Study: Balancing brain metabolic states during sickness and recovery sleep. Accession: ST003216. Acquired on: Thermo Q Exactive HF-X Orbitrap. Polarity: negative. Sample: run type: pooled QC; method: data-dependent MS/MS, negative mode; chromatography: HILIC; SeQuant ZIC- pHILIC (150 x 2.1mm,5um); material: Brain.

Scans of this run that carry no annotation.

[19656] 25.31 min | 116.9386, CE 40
99.9257 100

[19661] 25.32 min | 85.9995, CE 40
85.9996 100
54.4861 2

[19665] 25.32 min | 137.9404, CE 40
108.0215 100
111.9373 23
137.9404 10
92.0264 3
91.0187 3

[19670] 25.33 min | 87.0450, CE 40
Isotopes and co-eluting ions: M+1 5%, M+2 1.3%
87.0450 100
50.3223 2

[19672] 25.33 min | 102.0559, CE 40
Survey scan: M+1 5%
102.0557 100
73.0294 47
61.9881 13
84.0452 6
88.9035 5

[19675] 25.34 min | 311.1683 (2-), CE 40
311.1685 100
183.0118 30
184.0202 6
234.7332 3
201.2371 3
327.4699 3
192.7744 2
94.2766 2
322.8805 2
236.9597 2
78.0962 2
364.0767 2
150.8247 2

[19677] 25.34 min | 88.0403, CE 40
88.0403 100
88.0483 89
88.0039 26

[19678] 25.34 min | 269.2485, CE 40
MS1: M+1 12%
269.2489 100
55.9681 5
251.2386 5

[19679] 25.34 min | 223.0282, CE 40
223.0281 100
149.0093 12
74.9906 12
180.9001 6
116.9277 5
78.9589 5
206.9962 5
166.0629 3
93.0013 3
200.9996 3
103.0797 2
122.9627 2
201.7618 2
127.0763 2

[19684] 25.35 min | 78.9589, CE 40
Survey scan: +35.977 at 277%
78.9590 100
59.8886 1
58.9596 1

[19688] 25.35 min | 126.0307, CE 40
126.0307 100
61.0927 14
66.9722 11

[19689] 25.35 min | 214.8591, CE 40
197.8565 100
214.8593 63
116.9284 40
114.9339 36
153.0933 4
137.1198 4
130.8421 3

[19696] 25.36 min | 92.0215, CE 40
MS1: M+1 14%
75.9901 100
74.9907 27
75.9941 14
92.0216 14
65.0144 9
60.9666 7
59.9671 5
73.0115 3

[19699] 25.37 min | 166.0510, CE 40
166.0541 100
79.9573 56
68.9957 5
80.9651 4

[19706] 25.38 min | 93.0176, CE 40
74.9907 100
76.9875 62
73.0114 50
65.0394 40

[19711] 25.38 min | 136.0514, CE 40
109.9419 100
108.0215 3
93.0343 2

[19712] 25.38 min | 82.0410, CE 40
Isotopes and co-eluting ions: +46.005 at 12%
82.0298 100
82.0410 70

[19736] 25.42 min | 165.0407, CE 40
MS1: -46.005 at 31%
149.0093 100
79.9572 45
165.0409 23
121.0293 17
74.9906 9
91.0221 4
93.0009 3
80.9649 2
150.0319 2

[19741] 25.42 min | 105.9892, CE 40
59.9963 100
78.9590 81
65.0144 23
64.0191 21
105.9894 15
69.0525 3
99.0596 3

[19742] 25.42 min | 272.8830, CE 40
116.9284 100
61.9882 23
272.8826 21
236.8625 3
99.9257 2

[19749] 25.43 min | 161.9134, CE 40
115.9206 100
161.9137 18
61.9882 3

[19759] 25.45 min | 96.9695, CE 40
78.9590 100
96.9696 19
78.9664 13

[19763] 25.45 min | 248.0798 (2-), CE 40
248.0798 100
184.0017 90
184.5042 11
176.9939 9
232.1754 7
79.9573 5
191.0104 4
187.1835 4
53.4828 4
65.9822 3
60.4573 3

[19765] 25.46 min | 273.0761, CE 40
116.9285 100
61.9882 34
254.8725 3
99.9256 3
236.8627 2

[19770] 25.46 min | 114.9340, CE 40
114.9340 100
97.9313 23
71.0501 9
102.0781 2
68.0910 2

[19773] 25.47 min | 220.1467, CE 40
220.1467 100
205.1232 29
148.0528 7
205.1015 2
137.0231 1
55.0468 1
133.0654 1
116.9282 1
55.0442 1
117.9281 1
194.9924 1
116.9750 1

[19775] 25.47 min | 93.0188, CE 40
74.9907 100
76.9876 69
73.0115 51
65.0395 38

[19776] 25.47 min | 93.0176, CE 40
74.9906 100
76.9875 48
73.0115 46
65.0396 28

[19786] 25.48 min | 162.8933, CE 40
162.8934 100
116.9208 29
145.8909 6
61.9881 5
121.0516 4
89.0427 3
73.0115 2
147.0304 2
78.9588 2
135.0807 2
119.0129 2
135.0442 2
82.0410 1
138.0177 1

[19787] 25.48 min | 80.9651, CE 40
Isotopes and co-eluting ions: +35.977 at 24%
78.9591 100
80.9653 93
62.9639 7
65.0145 2
65.9421 2

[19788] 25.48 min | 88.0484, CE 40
88.0483 100
58.3556 13
61.3333 12
77.6540 11
76.2522 11

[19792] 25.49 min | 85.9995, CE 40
85.9996 100
68.0225 3
58.0296 3

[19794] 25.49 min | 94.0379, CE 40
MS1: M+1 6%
94.0378 100
76.9700 67
66.0348 9
75.9898 3
78.9732 2
74.0110 2

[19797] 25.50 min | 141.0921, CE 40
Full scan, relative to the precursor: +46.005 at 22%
141.0921 100
70.0538 8

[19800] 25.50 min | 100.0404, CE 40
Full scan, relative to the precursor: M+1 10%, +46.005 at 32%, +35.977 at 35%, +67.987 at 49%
58.0297 100
100.0402 16
66.8937 13

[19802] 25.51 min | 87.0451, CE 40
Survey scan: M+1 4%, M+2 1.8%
87.0451 100
78.9089 2

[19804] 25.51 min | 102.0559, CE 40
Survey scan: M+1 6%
102.0557 100
73.0295 32
61.9882 13
98.9455 6
55.9839 6

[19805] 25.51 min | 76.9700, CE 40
76.9700 100
59.9849 2
59.9669 2
61.9638 1

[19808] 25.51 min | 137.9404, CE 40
108.0217 100
111.9374 22
137.9405 11
92.0265 3
91.0186 3

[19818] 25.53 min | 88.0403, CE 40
88.0404 100
62.6648 17
54.8375 16
80.0018 14

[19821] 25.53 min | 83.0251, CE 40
83.0251 100
55.0186 3

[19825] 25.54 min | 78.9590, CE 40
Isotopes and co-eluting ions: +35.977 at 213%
78.9590 100
78.9189 6

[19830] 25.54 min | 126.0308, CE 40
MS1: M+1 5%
126.0304 100
55.0300 19

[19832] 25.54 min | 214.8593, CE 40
197.8566 100
214.8595 67
116.9283 40
114.9342 39
74.9298 4
116.0889 4
73.9331 3
65.0485 3

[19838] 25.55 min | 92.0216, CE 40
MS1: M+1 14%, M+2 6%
75.9901 100
74.9908 29
75.9943 19
92.0206 17
60.9667 9
59.9671 7
65.0143 6
82.0798 3
78.9279 2

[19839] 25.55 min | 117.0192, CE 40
99.9257 100

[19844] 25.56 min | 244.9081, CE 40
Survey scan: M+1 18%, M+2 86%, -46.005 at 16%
244.9082 100
198.9046 7
173.0559 5
167.0208 4
70.0546 3

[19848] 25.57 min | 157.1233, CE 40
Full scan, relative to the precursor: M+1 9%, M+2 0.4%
75.0205 100

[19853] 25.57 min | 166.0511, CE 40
166.0542 100
79.9573 53
68.9957 4
80.9650 4

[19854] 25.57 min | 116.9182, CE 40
99.9257 100

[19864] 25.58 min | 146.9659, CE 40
61.9882 100
77.8940 10
97.9097 9
72.9529 9

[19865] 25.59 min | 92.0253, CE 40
75.9901 100
74.9907 28
75.9942 15
60.9666 7
65.0143 5
59.9669 4

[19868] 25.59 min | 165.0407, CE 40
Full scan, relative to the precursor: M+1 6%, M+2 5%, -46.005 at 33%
149.0094 100
79.9573 50
165.0411 19
121.0293 19
74.9907 8
91.0219 4
80.9650 4
93.0010 3
147.8925 2

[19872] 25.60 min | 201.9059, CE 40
116.9284 100
99.9255 7
78.9589 5
115.9207 3
107.1045 2

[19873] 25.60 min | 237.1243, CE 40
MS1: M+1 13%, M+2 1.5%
116.9283 100
194.9057 74
159.8938 32
194.1373 31
115.9207 28
74.9188 25
115.1293 25
114.9745 25

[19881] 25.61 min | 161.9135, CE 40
115.9206 100
161.9136 17
61.9881 2

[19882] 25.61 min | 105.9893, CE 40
59.9963 100
78.9590 87
64.0191 26
65.0143 24
105.9892 11
89.9836 3
53.9460 3

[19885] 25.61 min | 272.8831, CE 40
116.9284 100
61.9882 26
272.8830 25
99.9254 3

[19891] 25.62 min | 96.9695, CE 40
78.9590 100
96.9693 19
78.9666 14

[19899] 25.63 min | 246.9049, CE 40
246.9053 100
157.0981 4
74.9369 3

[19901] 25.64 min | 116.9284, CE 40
100.9258 100
101.9240 3

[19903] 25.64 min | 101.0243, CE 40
101.0246 100
57.0343 95

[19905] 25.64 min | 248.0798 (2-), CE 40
248.0798 100
184.0016 81
184.5045 11
176.9942 7
79.9573 5
233.2108 4
111.7862 3
69.1003 3
290.6755 3
120.9007 3
196.6634 3
368.6711 3
221.2895 3
327.6289 3

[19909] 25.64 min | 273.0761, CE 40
116.9284 100
61.9881 36
99.9257 3
232.1665 3

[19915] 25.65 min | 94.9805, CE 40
77.9695 100
78.9590 16

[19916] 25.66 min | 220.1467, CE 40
220.1467 100
205.1234 23
148.0528 7
55.0441 2
55.0468 2
116.9283 2
134.0688 1
211.9495 1
202.8493 1
55.0390 1
59.8892 1
86.9892 1

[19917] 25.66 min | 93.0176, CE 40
74.9906 100
76.9875 74
73.0113 44
65.0395 29

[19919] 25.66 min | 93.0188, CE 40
74.9907 100
76.9876 57
73.0114 47
65.0394 34

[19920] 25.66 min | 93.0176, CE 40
74.9907 100
76.9875 63
73.0114 52
65.0394 31

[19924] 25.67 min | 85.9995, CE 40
85.9995 100
86.0247 6
86.0612 5
86.0325 3

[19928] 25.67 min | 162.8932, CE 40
162.8934 100
116.9206 30
145.8902 7
61.9880 7
121.0516 4
89.0425 3
135.0451 2
119.0501 2
78.9588 2
135.0823 2
73.0110 2
147.0306 1
55.9450 1

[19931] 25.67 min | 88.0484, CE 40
88.0484 100
75.2064 12

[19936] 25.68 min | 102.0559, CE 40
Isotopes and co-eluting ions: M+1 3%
102.0559 100
73.0294 54
61.9882 21
84.0458 6
93.9805 6

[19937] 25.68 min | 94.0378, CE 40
94.0377 100
76.9699 57
66.0349 8
75.9901 3
74.0108 2

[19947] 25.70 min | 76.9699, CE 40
76.9699 100
59.9851 8
59.9670 3
61.9641 1
61.8954 1

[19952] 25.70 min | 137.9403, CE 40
108.0215 100
111.9373 19
137.9404 10
92.0265 2
91.0188 2

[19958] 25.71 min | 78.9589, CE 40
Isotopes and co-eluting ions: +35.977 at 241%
78.9590 100
78.9188 6

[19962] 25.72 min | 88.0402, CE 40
88.0404 100
67.7471 17
78.7747 16
67.9590 13
60.3706 11

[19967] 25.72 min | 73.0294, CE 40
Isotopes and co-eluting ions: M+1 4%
73.0294 100
54.9199 1

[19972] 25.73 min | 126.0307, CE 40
126.0309 100
55.0298 16
117.9229 16

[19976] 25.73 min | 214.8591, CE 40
197.8565 100
214.8591 64
116.9282 41
114.9340 38
114.9424 6
62.9313 3

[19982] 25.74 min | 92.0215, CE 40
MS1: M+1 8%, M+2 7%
75.9901 100
74.9907 29
65.0144 20
75.9942 13
92.0210 11
59.9672 6
60.9667 6
50.0033 3
76.9873 3
88.0962 2

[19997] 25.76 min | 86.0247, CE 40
86.0246 100
57.1799 30
71.7956 29

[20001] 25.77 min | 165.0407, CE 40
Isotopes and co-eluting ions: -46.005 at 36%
149.0093 100
79.9573 53
165.0409 23
121.0295 20
74.9905 9
80.9651 3
91.0220 3
93.0013 2

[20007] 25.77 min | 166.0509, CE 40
166.0541 100
79.9572 54
68.9957 4
80.9650 3
150.0090 1

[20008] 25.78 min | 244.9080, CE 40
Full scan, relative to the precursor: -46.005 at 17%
244.9079 100
198.9037 4
82.6915 4
166.3616 4
196.5054 3
68.6793 3
167.4145 3
67.2299 3
102.7662 3
57.6630 3
62.4118 3

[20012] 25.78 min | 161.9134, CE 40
115.9206 100
161.9137 17
61.9882 2

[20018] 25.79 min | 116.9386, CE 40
99.9257 100

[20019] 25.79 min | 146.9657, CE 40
61.9882 100

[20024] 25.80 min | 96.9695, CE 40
78.9590 100
96.9696 18
78.9666 13

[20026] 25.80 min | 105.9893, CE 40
59.9963 100
78.9589 80
65.0144 23
64.0191 22
105.9892 10
